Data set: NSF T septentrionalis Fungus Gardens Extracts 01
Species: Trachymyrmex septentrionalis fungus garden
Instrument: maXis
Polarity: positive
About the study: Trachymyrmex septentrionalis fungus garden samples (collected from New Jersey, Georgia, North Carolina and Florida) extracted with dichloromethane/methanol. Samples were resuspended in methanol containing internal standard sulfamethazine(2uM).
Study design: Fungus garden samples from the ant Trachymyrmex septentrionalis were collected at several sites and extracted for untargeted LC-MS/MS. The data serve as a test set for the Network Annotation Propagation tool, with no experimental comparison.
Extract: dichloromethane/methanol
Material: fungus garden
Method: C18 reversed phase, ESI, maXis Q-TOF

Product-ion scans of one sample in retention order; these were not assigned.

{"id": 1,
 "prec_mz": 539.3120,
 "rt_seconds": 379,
 "ions": [[240.1022, 3], [337.2710, 10], [338.2736, 2], [439.2223, 2], [473.1938, 5], [474.2059, 2], [483.2489, 100], [484.2468, 6], [502.3268, 10], [503.2634, 3], [503.3350, 5], [509.7745, 2], [539.3094, 4]]}

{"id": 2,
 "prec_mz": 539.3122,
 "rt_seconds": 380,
 "ions": [[184.0713, 3], [240.0974, 4], [337.2729, 16], [371.1810, 3], [455.1861, 4], [473.1984, 7], [483.2455, 100], [484.2499, 12], [499.2136, 3], [500.7678, 3], [502.2610, 3], [502.3264, 11], [509.7903, 4], [537.3194, 3]]}

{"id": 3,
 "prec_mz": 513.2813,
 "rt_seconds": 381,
 "ions": [[176.0356, 9], [177.0880, 12], [207.0974, 10], [253.1398, 14], [276.1932, 9], [313.2716, 12], [322.0847, 9], [349.0128, 12], [354.1096, 8], [357.1429, 8], [357.2437, 10], [378.4464, 12], [511.2972, 14], [513.2819, 100]]}

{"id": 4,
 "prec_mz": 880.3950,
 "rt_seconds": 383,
 "ions": [[184.1096, 11], [274.1222, 9], [319.2143, 10], [354.1206, 8], [441.2369, 11], [479.2213, 9], [516.7623, 8], [525.7945, 8], [573.0742, 12], [701.3470, 9], [760.3586, 12], [820.3687, 13], [821.3628, 11], [880.3901, 100]]}

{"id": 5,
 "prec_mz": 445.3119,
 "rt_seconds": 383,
 "ions": [[195.0901, 12], [250.8149, 10], [256.1478, 16], [257.1043, 8], [270.8526, 11], [280.1245, 9], [304.8747, 13], [330.1483, 12], [383.0183, 10], [405.2670, 14], [408.0669, 12], [410.9700, 14], [413.1710, 12], [445.3093, 100]]}

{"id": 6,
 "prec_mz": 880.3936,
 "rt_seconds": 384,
 "ions": [[209.1557, 13], [236.1473, 12], [248.1469, 10], [283.0156, 20], [575.5201, 11], [615.9643, 12], [622.6892, 14], [641.1163, 11], [652.0762, 12], [682.0272, 12], [820.3986, 16], [821.4061, 13], [822.3790, 19], [880.3924, 100]]}

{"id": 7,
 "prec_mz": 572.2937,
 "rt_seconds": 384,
 "ions": [[196.8741, 12], [230.1383, 10], [236.0300, 100], [237.0286, 9], [237.9863, 12], [254.0224, 16], [256.0287, 9], [279.0186, 12], [314.2869, 9], [337.2813, 14], [344.8717, 9], [360.9900, 10], [492.8494, 12], [569.4995, 10]]}

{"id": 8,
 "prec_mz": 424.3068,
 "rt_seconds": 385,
 "ions": [[213.1238, 7], [235.1039, 9], [239.1306, 8], [253.1204, 6], [262.8163, 9], [268.2627, 11], [319.2709, 7], [335.1461, 6], [338.1031, 8], [342.0738, 9], [368.3518, 6], [399.0760, 7], [405.2802, 6], [424.3046, 100]]}

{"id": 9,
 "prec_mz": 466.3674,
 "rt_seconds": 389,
 "ions": [[191.1635, 21], [230.1591, 12], [277.9694, 15], [294.9632, 8], [318.2175, 7], [325.0449, 9], [350.1920, 9], [353.1995, 13], [367.2609, 100], [368.2632, 19], [376.1765, 9], [380.4321, 17], [431.0985, 8], [446.3632, 9]]}

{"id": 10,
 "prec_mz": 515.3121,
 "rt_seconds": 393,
 "ions": [[177.0889, 10], [237.1087, 6], [277.1130, 6], [313.2771, 28], [379.9409, 8], [430.2772, 6], [437.1825, 6], [459.2491, 100], [460.2548, 17], [467.0141, 6], [475.2092, 5], [478.3308, 17], [496.3282, 7], [504.3471, 6]]}

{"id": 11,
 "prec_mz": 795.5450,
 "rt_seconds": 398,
 "ions": [[253.1062, 4], [334.9479, 4], [338.2092, 5], [339.1566, 4], [393.1387, 4], [404.0750, 4], [427.1488, 5], [443.2145, 4], [513.2191, 4], [536.8650, 7], [547.2156, 6], [620.3151, 4], [661.2278, 4], [795.5458, 100]]}

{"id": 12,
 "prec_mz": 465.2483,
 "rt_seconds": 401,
 "ions": [[242.9555, 6], [252.0431, 5], [306.0726, 6], [313.0118, 9], [333.1809, 7], [338.9540, 5], [339.0550, 13], [345.2780, 7], [352.0359, 5], [353.2024, 6], [355.7936, 5], [359.9875, 5], [429.1599, 7], [465.2442, 100]]}

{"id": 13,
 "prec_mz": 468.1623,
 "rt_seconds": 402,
 "ions": [[223.1343, 13], [246.1134, 13], [284.0959, 12], [306.0554, 39], [307.0635, 73], [339.0531, 100], [339.2273, 13], [341.0555, 11], [341.1908, 13], [356.0346, 24], [394.9973, 14], [465.2411, 38], [466.2477, 15], [468.1684, 16]]}

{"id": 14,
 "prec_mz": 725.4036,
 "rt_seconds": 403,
 "ions": [[227.1714, 15], [241.1976, 19], [269.1568, 12], [326.7628, 11], [391.1328, 12], [422.2866, 15], [437.2111, 12], [458.0760, 11], [485.2708, 11], [491.1408, 11], [535.2679, 14], [549.1320, 12], [573.0598, 13], [725.4001, 100]]}

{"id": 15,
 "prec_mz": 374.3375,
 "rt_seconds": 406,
 "ions": [[259.1697, 10], [275.2320, 100], [276.2449, 10], [311.2985, 9], [313.9554, 10], [315.1227, 6], [317.1959, 12], [319.1950, 7], [330.2295, 12], [336.1863, 11], [338.3006, 9], [339.0717, 10], [339.3123, 7], [370.2054, 10]]}

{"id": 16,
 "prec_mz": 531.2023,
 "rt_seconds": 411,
 "ions": [[185.0113, 8], [211.1345, 9], [233.1180, 10], [267.0911, 15], [268.1744, 9], [285.0977, 29], [303.1098, 13], [324.2305, 17], [413.1411, 30], [414.1544, 10], [451.3393, 26], [495.2252, 74], [496.2289, 12], [531.2039, 100]]}

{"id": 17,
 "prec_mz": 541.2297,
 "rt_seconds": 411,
 "ions": [[257.2265, 9], [267.0864, 9], [285.1011, 15], [304.1133, 10], [314.1180, 14], [331.1027, 12], [375.0874, 9], [413.1436, 17], [479.2609, 100], [480.2630, 39], [495.2270, 42], [501.1063, 10], [516.2365, 11], [541.2308, 93]]}

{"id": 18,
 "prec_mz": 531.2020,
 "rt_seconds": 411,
 "ions": [[220.1085, 10], [265.1714, 9], [265.1969, 15], [267.0891, 12], [268.1029, 11], [285.0975, 23], [303.1160, 17], [324.2285, 12], [413.1451, 37], [451.3275, 64], [452.3422, 17], [495.2268, 100], [496.2334, 14], [531.2054, 96]]}

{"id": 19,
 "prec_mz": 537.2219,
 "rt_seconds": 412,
 "ions": [[270.1807, 7], [307.2056, 7], [350.1641, 10], [358.1055, 11], [389.0795, 8], [413.2304, 9], [438.6943, 10], [441.7912, 8], [445.2620, 8], [463.0263, 8], [479.2612, 100], [480.2658, 53], [498.2231, 14], [534.2181, 9]]}

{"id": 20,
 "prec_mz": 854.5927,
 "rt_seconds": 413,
 "ions": [[203.0062, 15], [203.1089, 15], [283.0190, 14], [370.2079, 13], [370.3359, 15], [411.1503, 14], [455.0284, 14], [548.2419, 13], [575.5024, 19], [576.2493, 15], [621.4898, 15], [722.6252, 14], [808.9763, 16], [854.5914, 100]]}

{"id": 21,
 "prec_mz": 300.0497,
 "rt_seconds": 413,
 "ions": [[165.9779, 100], [195.1249, 54], [224.0439, 66], [225.0477, 76], [225.1812, 46], [242.2915, 56], [253.1575, 39], [256.8787, 37], [263.0740, 50], [268.0112, 80], [270.0303, 49], [270.0681, 51], [283.2638, 44], [298.3651, 37]]}

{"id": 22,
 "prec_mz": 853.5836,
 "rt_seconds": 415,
 "ions": [[178.9481, 2], [342.1114, 2], [345.1369, 2], [433.1964, 3], [486.2081, 2], [592.2889, 3], [648.9639, 2], [681.1513, 2], [712.4242, 2], [713.1377, 2], [778.0293, 2], [808.0033, 4], [808.9929, 4], [853.5891, 100]]}

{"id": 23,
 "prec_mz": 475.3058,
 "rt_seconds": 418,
 "ions": [[191.1074, 71], [197.1313, 62], [205.1622, 84], [215.1055, 81], [215.1422, 65], [233.1519, 92], [279.0234, 100], [285.2250, 82], [319.8922, 69], [329.2010, 78], [330.1034, 67], [361.2267, 63], [380.0999, 65], [422.2088, 66]]}

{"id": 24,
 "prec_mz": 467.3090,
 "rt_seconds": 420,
 "ions": [[218.1014, 15], [245.0124, 11], [249.2554, 7], [285.1714, 5], [290.0123, 10], [291.1567, 5], [309.1390, 11], [321.2057, 6], [341.0246, 5], [379.3076, 13], [392.2370, 13], [394.2470, 6], [453.1472, 10], [467.3134, 100]]}

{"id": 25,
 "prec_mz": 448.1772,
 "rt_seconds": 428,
 "ions": [[165.0766, 12], [224.1273, 10], [268.0450, 12], [287.9362, 11], [295.9763, 11], [342.2496, 10], [350.9660, 13], [357.2265, 9], [371.1962, 9], [371.3331, 9], [404.1845, 100], [405.1959, 37], [406.1846, 9], [434.1817, 10]]}

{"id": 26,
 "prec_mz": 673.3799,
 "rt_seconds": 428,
 "ions": [[174.0855, 31], [211.1352, 67], [217.1119, 42], [255.1590, 100], [273.1689, 27], [339.1758, 20], [345.1578, 54], [401.2147, 69], [402.2172, 34], [445.2433, 29], [447.2549, 19], [573.2899, 38], [575.5079, 25], [673.3703, 61]]}

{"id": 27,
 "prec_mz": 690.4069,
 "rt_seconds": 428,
 "ions": [[173.0796, 20], [211.1338, 19], [217.1084, 41], [229.1437, 15], [255.1569, 40], [339.1787, 15], [345.1515, 24], [401.2166, 100], [405.2469, 14], [445.2408, 33], [483.2917, 21], [673.3741, 96], [674.3770, 39], [675.3784, 14]]}

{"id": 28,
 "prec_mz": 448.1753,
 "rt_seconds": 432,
 "ions": [[173.1311, 4], [173.1551, 4], [232.0413, 13], [233.0445, 6], [248.1551, 6], [393.1382, 5], [393.1905, 8], [394.1491, 6], [404.1858, 100], [405.1874, 31], [406.1907, 6], [407.1976, 5], [409.3550, 7], [448.1757, 99]]}

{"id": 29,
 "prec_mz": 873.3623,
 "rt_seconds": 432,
 "ions": [[404.1853, 23], [405.1874, 4], [406.1815, 3], [448.1757, 100], [449.1785, 21], [450.1768, 11]]}

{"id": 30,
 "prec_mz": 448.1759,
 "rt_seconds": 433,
 "ions": [[173.1318, 7], [179.0138, 5], [185.1377, 3], [203.1016, 3], [232.0394, 6], [288.1994, 3], [339.1553, 5], [393.1891, 4], [404.1842, 94], [405.1901, 25], [406.1950, 7], [411.8768, 3], [446.3612, 3], [448.1764, 100]]}
